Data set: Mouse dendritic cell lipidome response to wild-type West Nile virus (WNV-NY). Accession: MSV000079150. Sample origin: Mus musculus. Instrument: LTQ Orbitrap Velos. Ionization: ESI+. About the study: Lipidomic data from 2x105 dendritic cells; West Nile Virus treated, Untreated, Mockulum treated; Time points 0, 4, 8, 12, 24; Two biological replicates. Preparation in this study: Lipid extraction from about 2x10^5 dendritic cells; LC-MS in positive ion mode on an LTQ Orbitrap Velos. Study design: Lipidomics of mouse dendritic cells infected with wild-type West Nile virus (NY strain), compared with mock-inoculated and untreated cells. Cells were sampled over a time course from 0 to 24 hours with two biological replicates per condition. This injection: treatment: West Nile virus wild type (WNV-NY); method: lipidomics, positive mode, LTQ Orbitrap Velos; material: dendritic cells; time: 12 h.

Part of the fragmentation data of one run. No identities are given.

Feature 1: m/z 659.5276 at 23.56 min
mz,intensity
125.051,10
135.003,20
137.137,11
152.948,14
155.041,55
170.099,7
171.038,28
172.018,100
186.074,10
188.127,49
283.286,14
346.352,9
456.687,10
483.427,17
488.444,17
500.334,8
527.474,8
590.369,6
601.514,12
602.452,7
624.437,6
626.949,20
628.441,13
637.396,9
639.704,7
641.460,36
642.572,53
650.541,8

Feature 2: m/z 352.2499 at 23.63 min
mz,intensity
164.092,7
165.072,30
166.195,5
192.146,4
193.066,28
194.075,50
210.059,12
238.170,10
247.199,3
279.281,6
280.308,6
293.225,3
306.265,38
310.342,14
317.264,13
334.298,85
335.322,100

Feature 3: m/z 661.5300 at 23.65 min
mz,intensity
137.159,16
154.033,16
155.107,39
156.190,26
170.105,32
171.135,15
172.059,100
173.151,73
188.067,78
251.231,19
264.206,18
320.340,33
334.180,41
347.168,19
364.263,50
366.235,15
475.303,17
505.408,60
598.520,15
601.123,29
603.405,25
605.473,26
614.536,23
626.432,32
630.990,32
642.538,31
643.549,57
650.384,29

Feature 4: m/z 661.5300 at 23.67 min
mz,intensity
155.017,26
156.113,18
171.087,12
172.008,100
173.057,45
174.096,9
188.048,22
318.295,10
348.268,16
364.368,10
369.214,10
376.411,11
393.188,8
407.203,8
475.883,10
489.427,8
505.308,25
517.567,13
533.332,8
561.432,9
587.827,12
614.548,9
617.590,10
626.461,13
629.719,13
643.372,39
644.491,31
649.761,21

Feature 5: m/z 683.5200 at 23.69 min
mz,intensity
228.179,20
275.165,19
318.313,20
335.895,29
355.195,26
389.030,22
397.373,19
429.171,92
460.342,34
503.669,18
513.306,33
526.430,27
569.656,40
585.600,34
588.959,28
593.460,26
619.731,25
624.504,18
625.505,22
638.441,73
641.534,38
645.511,24
647.619,59
651.494,17
665.500,100
666.460,70
673.610,45
675.203,23

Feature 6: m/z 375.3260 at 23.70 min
mz,intensity
109.102,4
155.108,4
263.049,36
319.112,100

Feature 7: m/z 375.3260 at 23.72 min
mz,intensity
97.132,4
107.074,8
109.088,9
111.031,4
117.153,3
125.068,16
135.009,11
142.084,27
153.075,6
155.049,33
171.074,11
172.064,77
173.020,12
188.092,81
216.138,24
217.216,28
261.232,7
263.071,4
319.077,100
320.160,5
357.302,6

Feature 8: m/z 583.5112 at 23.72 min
mz,intensity
299.134,6
311.212,6
353.314,11
354.092,5
399.302,7
436.354,7
441.348,6
454.342,9
455.202,7
457.215,6
471.187,36
472.033,11
495.219,6
503.188,7
509.427,5
521.440,5
523.322,12
524.179,8
526.339,21
527.180,100
527.856,10
528.464,17
531.469,11
537.540,5
547.577,5
565.474,28
566.445,16
574.433,9

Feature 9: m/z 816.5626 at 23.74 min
mz,intensity
287.318,15
367.305,14
375.387,16
399.427,13
464.446,19
487.497,61
517.230,13
525.350,13
576.349,18
590.042,12
613.618,14
620.791,12
629.557,18
631.462,18
658.139,13
660.857,12
756.452,14
758.602,14
760.624,13
761.669,14
773.649,31
781.392,21
785.356,13
792.530,22
798.576,46
799.660,100
807.250,12
809.068,16

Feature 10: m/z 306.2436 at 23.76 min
mz,intensity
110.140,5
128.013,9
147.059,6
149.893,11
151.136,21
152.098,9
177.212,6
179.075,12
184.185,5
191.206,15
194.170,48
196.197,6
204.124,18
217.201,7
220.228,11
224.281,7
234.223,20
246.181,24
253.887,6
260.320,54
271.160,13
274.202,7
284.027,8
287.329,31
288.314,100
289.211,93
290.186,8
297.090,16

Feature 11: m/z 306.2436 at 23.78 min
mz,intensity
124.116,13
135.111,11
163.100,9
164.101,18
165.197,6
169.051,7
170.112,11
176.979,10
177.993,6
179.964,7
194.022,24
196.019,7
221.144,9
224.088,7
232.097,6
243.125,7
245.100,5
246.218,11
259.211,5
260.243,21
265.035,18
269.292,6
271.300,10
277.947,9
287.271,11
288.338,100
289.306,44
296.865,18

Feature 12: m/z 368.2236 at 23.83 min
mz,intensity
92.029,13
94.099,12
96.994,29
106.087,87
124.163,13
210.082,27
228.093,100
240.272,39
289.361,16
322.207,45
326.185,43
339.184,14
340.219,67

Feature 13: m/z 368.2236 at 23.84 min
mz,intensity
96.996,10
166.074,8
179.968,4
181.010,100
181.925,4
208.242,4
209.019,40
210.010,36
226.079,7
254.009,20
322.189,10
350.315,11
351.222,6

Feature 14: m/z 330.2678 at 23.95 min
mz,intensity
83.095,12
102.126,18
108.108,8
135.106,9
202.151,7
203.227,10
205.207,10
226.991,9
230.227,11
246.238,7
252.099,41
253.075,32
254.023,58
255.035,37
257.244,12
269.206,24
270.329,10
274.306,22
275.138,28
281.261,7
284.305,10
285.258,27
288.224,8
296.275,36
302.094,11
308.877,12
312.301,93
313.352,100

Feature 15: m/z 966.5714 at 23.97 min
mz,intensity
231.257,18
299.330,20
468.269,9
489.367,13
629.235,33
636.971,34
638.379,14
674.229,20
705.528,22
707.562,28
720.715,28
749.679,7
759.309,19
767.576,33
790.774,10
802.698,49
813.717,15
866.468,13
868.711,15
873.143,28
884.422,16
905.684,14
917.488,14
933.448,8
935.903,10
948.123,14
948.974,22
949.757,100

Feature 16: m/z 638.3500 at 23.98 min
mz,intensity
525.187,5
526.188,14
581.248,13
582.252,100

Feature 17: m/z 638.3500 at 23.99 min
mz,intensity
527.180,7
581.320,17
582.279,89
583.252,100
583.940,4
621.313,11

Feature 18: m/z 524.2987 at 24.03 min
mz,intensity
104.108,51
105.111,14
117.011,6
184.075,100
185.079,36
186.080,22
224.058,3
239.050,6
469.122,17
506.355,11

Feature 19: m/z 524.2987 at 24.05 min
mz,intensity
184.029,17
184.993,9
186.016,3
194.955,11
239.055,3
468.086,4
469.177,100
469.963,4
494.031,4
505.309,50
506.336,78
507.251,9

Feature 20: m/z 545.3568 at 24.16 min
mz,intensity
104.108,53
105.111,12
111.854,6
175.088,9
194.792,7
304.901,5
403.836,6
428.916,6
434.455,6
485.273,15
486.272,100
534.445,7

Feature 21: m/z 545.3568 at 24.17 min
mz,intensity
243.110,4
300.260,4
361.335,4
369.142,7
371.329,5
413.210,3
449.344,5
473.300,4
485.262,20
486.224,100
487.349,6
489.337,9
499.311,5
500.484,6
513.307,4
515.244,4
527.273,38
528.244,21
536.102,5

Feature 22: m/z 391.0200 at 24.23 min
mz,intensity
117.011,48
147.022,20
165.033,7
226.989,2
245.000,12
306.957,3
324.968,5
361.004,19
391.015,100

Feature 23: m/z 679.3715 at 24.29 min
mz,intensity
194.173,32
220.115,13
282.211,13
291.088,12
318.266,19
320.180,32
334.309,10
352.382,17
355.244,9
378.311,9
380.375,9
382.248,15
435.360,9
486.471,9
491.497,14
492.422,11
508.361,15
548.961,12
566.360,11
578.301,15
605.817,10
618.651,10
619.709,11
621.508,38
623.291,20
661.519,100
662.464,72
672.392,11

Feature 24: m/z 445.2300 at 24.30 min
mz,intensity
109.043,18
149.038,2
155.004,4
161.098,3
175.090,11
193.101,1
225.070,15
239.062,28
281.133,3
337.196,6
445.232,100

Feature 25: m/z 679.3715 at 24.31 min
mz,intensity
194.077,89
220.081,86
266.061,22
283.104,33
319.287,42
320.389,46
326.284,26
378.421,28
382.198,81
384.362,25
391.343,26
435.326,42
461.395,37
463.278,20
484.571,22
485.431,20
493.859,40
579.569,20
605.630,22
615.409,58
619.291,46
621.399,21
623.358,55
636.000,65
643.679,58
648.676,25
661.607,48
662.486,100

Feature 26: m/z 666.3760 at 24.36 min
mz,intensity
271.209,7
279.117,8
335.181,11
433.159,4
453.127,6
509.190,39
565.254,15
621.317,100

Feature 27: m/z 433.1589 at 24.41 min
mz,intensity
91.055,1
98.985,3
133.103,1
147.118,9
151.017,1
159.082,1
161.134,1
163.018,1
189.166,2
210.952,1
215.145,2
223.054,3
226.989,2
245.000,18
279.117,2
321.032,7
377.096,12
433.159,100

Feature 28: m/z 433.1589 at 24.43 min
mz,intensity
215.126,7
222.973,8
244.935,11
279.125,25
320.969,34
322.888,4
335.125,7
377.058,100
415.304,10
416.381,4

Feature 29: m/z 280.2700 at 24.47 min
mz,intensity
165.165,4
179.112,4
244.201,3
245.193,41
262.185,17
263.188,100

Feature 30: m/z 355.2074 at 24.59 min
mz,intensity
148.959,6
158.988,36
215.008,100
225.138,4
263.282,5
266.949,8
269.179,4
281.174,9
282.227,5
283.185,63
299.137,9
337.261,38

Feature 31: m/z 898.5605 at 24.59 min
mz,intensity
93.071,26
95.087,57
107.086,34
109.102,51
121.102,40
123.118,29
131.087,21
135.118,30
137.135,20
145.102,18
149.134,25
159.119,17
161.134,20
163.150,30
173.134,21
177.165,20
181.028,14
215.145,16
223.055,35
243.214,51
261.224,100
271.208,23
279.118,36
369.188,25
453.129,27
509.189,88
621.319,18
898.559,33

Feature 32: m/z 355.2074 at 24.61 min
mz,intensity
85.062,4
148.997,6
159.018,34
213.208,3
215.083,100
225.056,4
263.225,4
267.016,9
269.121,5
281.237,9
282.244,6
283.222,72
299.115,10
301.245,4
337.303,40

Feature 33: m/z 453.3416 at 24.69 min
mz,intensity
151.034,13
165.104,7
175.148,7
193.075,6
201.135,4
205.035,6
215.150,5
217.262,4
223.000,21
233.239,4
241.116,5
255.208,7
257.291,5
259.234,8
261.176,8
279.159,5
301.166,8
371.178,5
381.370,5
389.268,16
397.038,80
398.169,9
407.308,100
408.356,8
409.334,23
417.363,6
435.292,100
436.319,7

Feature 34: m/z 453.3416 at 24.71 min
mz,intensity
151.058,10
165.162,5
175.137,6
193.073,5
201.095,5
203.211,4
205.184,6
215.214,7
223.058,21
229.083,6
247.043,4
255.249,6
257.277,4
259.197,8
261.203,6
301.311,6
371.244,9
381.287,6
389.248,21
397.081,82
398.074,13
407.342,90
408.418,10
409.470,22
417.315,8
435.288,97
436.310,7
453.342,100

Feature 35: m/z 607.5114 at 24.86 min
mz,intensity
175.179,3
233.119,6
279.159,3
280.095,4
281.128,3
283.286,5
329.073,3
335.225,6
336.196,6
337.224,4
361.339,15
407.270,5
415.829,4
438.366,16
493.318,3
495.191,3
523.356,6
532.002,4
551.272,20
569.956,6
571.303,3
589.383,14
590.551,33
595.979,9
598.962,100

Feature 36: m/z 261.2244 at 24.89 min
mz,intensity
121.089,5
135.084,8
147.091,6
149.082,11
159.156,4
161.125,6
163.088,16
173.097,7
175.109,4
177.121,10
187.119,5
233.209,5
243.142,100
243.832,6

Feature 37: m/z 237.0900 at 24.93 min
mz,intensity
116.969,100
134.980,13
152.991,4
195.038,84
219.213,6

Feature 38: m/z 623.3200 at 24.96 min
mz,intensity
241.139,3
242.151,5
271.186,6
272.155,8
273.160,4
280.145,5
335.108,5
336.137,9
337.193,6
361.049,6
376.987,3
417.152,33
433.123,14
434.160,23
435.149,12
454.101,3
455.189,4
509.298,4
510.194,18
511.193,27
566.250,25
567.282,100
605.316,4

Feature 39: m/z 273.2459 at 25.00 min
mz,intensity
95.087,59
121.066,44
133.103,28
135.082,30
135.119,30
145.103,28
147.117,32
161.134,49
163.114,71
174.792,23
175.151,24
177.167,24
189.165,29
191.146,25
201.167,36
217.160,78
241.065,68
255.214,100
259.855,23

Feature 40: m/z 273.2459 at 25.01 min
mz,intensity
120.977,10
123.093,5
133.101,4
149.144,8
159.148,4
161.125,6
163.134,9
175.201,5
189.189,7
191.182,5
199.226,14
201.205,26
202.048,5
203.171,9
215.226,6
217.129,35
227.289,7
231.271,13
241.149,17
245.239,27
246.049,4
255.212,100
256.186,9

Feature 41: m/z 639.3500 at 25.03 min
mz,intensity
297.127,4
353.191,13
369.186,9
393.089,4
394.093,7
395.095,6
526.190,11
527.194,26
582.252,17
583.257,100

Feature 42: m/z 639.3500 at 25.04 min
mz,intensity
527.295,3
582.262,19
583.261,100
584.204,8
622.350,15

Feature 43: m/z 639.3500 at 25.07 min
mz,intensity
433.197,3
527.382,3
582.316,18
583.297,100
584.289,7
622.246,13

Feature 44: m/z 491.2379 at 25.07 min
mz,intensity
165.033,5
229.004,4
271.149,34
379.111,6
435.174,100
439.362,3
491.237,60

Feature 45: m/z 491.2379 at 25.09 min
mz,intensity
403.153,4
419.452,4
427.505,4
428.377,20
433.433,4
435.190,100
436.105,3
446.366,10
455.342,4
456.434,4
473.424,26
474.537,13

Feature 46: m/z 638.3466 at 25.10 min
mz,intensity
337.026,3
393.091,9
394.094,9
525.185,9
526.189,30
581.249,14
582.252,100

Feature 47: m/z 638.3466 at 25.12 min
mz,intensity
526.247,3
581.313,15
582.302,100
583.310,4
621.330,11

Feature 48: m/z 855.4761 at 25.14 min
mz,intensity
107.050,17
163.113,49
219.177,23
273.091,94
369.292,4
402.110,16
452.089,4
464.089,3
508.153,100
614.196,43

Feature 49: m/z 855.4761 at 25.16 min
mz,intensity
482.118,5
614.211,18
670.187,75
670.859,3
725.004,4
726.273,100
727.021,5

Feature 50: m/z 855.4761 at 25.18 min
mz,intensity
482.088,7
614.175,16
670.197,75
670.845,3
725.066,3
726.275,100

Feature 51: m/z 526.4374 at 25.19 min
mz,intensity
133.087,100
170.156,48
171.159,6
177.114,22
239.151,4
283.178,5
327.205,16
339.304,40
340.307,13
469.122,3
470.125,9
